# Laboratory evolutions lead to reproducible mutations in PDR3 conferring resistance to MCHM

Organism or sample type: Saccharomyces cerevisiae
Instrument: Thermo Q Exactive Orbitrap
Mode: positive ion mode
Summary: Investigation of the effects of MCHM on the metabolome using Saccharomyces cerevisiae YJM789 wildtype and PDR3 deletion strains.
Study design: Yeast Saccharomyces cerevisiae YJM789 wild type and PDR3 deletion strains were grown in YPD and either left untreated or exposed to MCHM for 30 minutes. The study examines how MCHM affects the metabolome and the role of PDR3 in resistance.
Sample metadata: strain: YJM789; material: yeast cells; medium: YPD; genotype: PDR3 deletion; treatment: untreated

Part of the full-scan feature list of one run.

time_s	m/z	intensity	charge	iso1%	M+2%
68	133.033	2.1e5	-	-	-
68	61.049	1.6e5	-	-	-
68	65.014	1.5e5	-	-	-
68	299.160	1.3e5	-	-	-
69	118.093	5.6e5	-	-	-
69	393.223	3.5e5	-	-	-
69	230.077	2.8e5	-	-	-
69	151.097	1.4e5	-	-	-
69	217.980	1.2e5	-	-	-
69	121.024	8.5e4	-	-	-
70	100.012	7.2e5	-	-	-
70	90.508	6.6e5	-	-	-
70	91.006	6.2e5	-	-	-
70	118.095	3.0e5	-	-	-
70	181.015	2.9e5	-	-	-
70	132.033	2.8e5	-	-	-
70	202.083	2.6e5	-	-	-
70	61.042	2.3e5	-	-	-
70	469.204	2.0e5	-	-	-
70	323.091	1.7e5	-	-	-
70	244.206	1.3e5	-	-	-
70	144.957	1.2e5	-	-	-
70	207.018	1.2e5	-	-	-
70	158.191	1.1e5	-	-	-
70	258.109	2.1e6	-	-	-
70	264.108	1.0e6	-	-	-
70	285.083	7.0e5	-	-	-
70	153.041	5.0e5	-	-	-
70	113.017	4.5e5	-	-	-
70	256.082	3.4e5	-	-	-
70	277.085	3.3e5	-	-	-
70	280.090	3.1e5	-	-	-
70	527.246	2.3e5	-	-	-
70	279.192	1.7e5	-	-	-
70	140.986	1.6e5	-	-	-
70	175.955	1.5e5	-	-	-
70	248.174	1.4e5	-	-	-
70	200.238	1.2e5	-	-	-
70	140.996	1.1e5	-	-	-
71	314.085	8.9e5	-	-	-
71	245.077	8.3e5	-	-	-
71	244.093	7.3e5	-	-	-
71	83.059	5.9e5	-	-	-
71	138.078	2.8e5	-	-	-
71	336.067	2.6e5	-	-	-
71	269.186	2.5e5	-	-	-
71	359.157	2.3e5	-	-	-
71	316.114	1.7e5	-	-	-
71	238.071	1.6e5	-	-	-
71	302.196	1.4e5	-	-	-
71	158.097	1.0e5	-	-	-
71	150.039	1.0e5	-	-	-
71	116.082	9.2e4	-	-	-
72	112.021	6.1e5	-	-	-
72	216.981	4.0e5	-	-	-
72	223.989	3.1e5	-	-	-
72	83.072	2.2e5	-	-	-
72	117.139	2.2e5	-	-	-
72	189.980	1.5e5	-	-	-
72	132.003	1.1e5	-	-	-
72	314.342	1.0e5	-	-	-
73	185.984	1.7e6	-	-	-
73	263.139	1.4e6	1	14	-
73	175.087	1.4e6	-	-	-
73	145.170	7.3e5	-	-	-
73	121.060	6.1e5	-	-	-
73	211.144	4.2e5	-	-	-
73	156.113	3.7e5	-	-	-
73	227.010	3.4e5	-	-	-
73	176.128	2.9e5	-	-	-
73	121.059	2.4e5	-	-	-
73	302.305	2.4e5	-	-	-
73	348.326	1.9e5	-	-	-
73	360.290	1.7e5	-	-	-
73	241.101	1.7e5	-	-	-
73	222.098	1.5e5	-	-	-
73	201.984	1.5e5	-	-	-
73	172.976	1.5e5	-	-	-
73	165.983	1.4e5	-	-	-
73	330.337	1.3e5	-	-	-
73	184.145	1.3e5	-	-	-
73	388.394	1.2e5	-	-	-
73	270.316	1.0e5	-	-	-
73	183.010	9.1e4	-	-	-
74	384.115	2.0e6	-	-	-
74	456.209	2.4e5	-	-	-
74	357.240	2.2e5	-	-	-
74	300.290	1.9e5	-	-	-
74	305.136	1.4e5	-	-	-
74	218.979	1.3e5	-	-	-
74	121.084	1.3e5	-	-	-
74	375.345	1.2e5	-	-	-
74	138.114	1.2e5	-	-	-
74	274.274	5.2e5	-	-	-
74	64.018	1.1e5	-	-	-
74	132.104	7.7e4	-	-	-
75	93.071	1.0e6	-	-	-
75	182.082	7.7e5	-	-	-
75	91.055	5.8e5	-	-	-
75	125.071	4.9e5	-	-	-
